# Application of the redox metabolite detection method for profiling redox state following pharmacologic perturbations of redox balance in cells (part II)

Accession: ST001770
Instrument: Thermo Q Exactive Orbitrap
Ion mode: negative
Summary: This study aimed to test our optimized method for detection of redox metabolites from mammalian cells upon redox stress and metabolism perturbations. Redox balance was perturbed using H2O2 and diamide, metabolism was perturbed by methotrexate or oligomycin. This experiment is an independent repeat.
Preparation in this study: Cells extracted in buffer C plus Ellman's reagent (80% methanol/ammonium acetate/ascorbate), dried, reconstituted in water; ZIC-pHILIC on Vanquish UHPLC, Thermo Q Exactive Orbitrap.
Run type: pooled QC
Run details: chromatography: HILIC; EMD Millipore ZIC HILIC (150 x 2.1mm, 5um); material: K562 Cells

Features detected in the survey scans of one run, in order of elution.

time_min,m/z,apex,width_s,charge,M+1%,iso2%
12.53,481.978,1.0e5,16,-,-,-
12.53,260.892,5.6e4,11,-,-,-
12.53,328.880,4.1e4,24,-,-,-
12.53,136.041,3.0e4,28,-,-,-
12.53,153.092,2.5e4,9,-,-,-
12.53,141.966,2.2e4,15,-,-,-
12.53,181.959,2.1e4,15,-,-,-
12.57,206.938,4.3e4,31,-,-,-
12.57,204.914,4.2e4,28,-,-,-
12.57,198.924,4.2e4,28,-,-,-
12.57,212.989,2.3e4,24,-,-,-
12.61,503.946,6.9e4,16,1,23,-
12.61,294.904,4.8e4,28,-,-,-
12.61,132.984,4.5e4,88,-,-,-
12.61,346.878,3.1e4,25,-,-,-
12.61,234.158,2.4e4,16,-,-,-
12.61,339.993,2.3e4,17,-,-,-
12.64,262.908,7.4e4,27,-,-,-
12.64,254.919,3.4e4,10,-,-,-
12.64,422.088,3.4e4,9,-,-,-
12.64,278.891,2.8e4,8,-,-,-
12.64,336.328,2.7e4,9,-,-,-
12.64,300.885,2.7e4,4,-,-,-
12.64,352.895,2.7e4,25,-,-,-
12.64,369.000,2.2e4,7,-,-,-
12.64,394.851,2.2e4,9,-,-,-
12.68,199.000,9.4e4,15,-,-,-
12.68,250.145,8.5e4,17,-,-,-
12.68,223.028,5.2e4,14,-,-,-
12.68,483.964,2.9e4,7,-,-,-
12.68,238.889,2.8e4,11,-,-,-
12.68,525.929,2.7e4,11,-,-,-
12.72,286.919,1.5e5,32,-,-,-
12.72,279.233,9.1e4,7,-,-,-
12.72,154.996,8.2e4,9,-,-,-
12.72,360.971,7.5e4,27,-,-,-
12.72,197.914,6.9e4,7,-,-,-
12.72,239.060,6.2e4,10,-,-,-
12.72,248.928,2.8e4,7,-,-,-
12.75,110.991,2.0e5,17,-,-,-
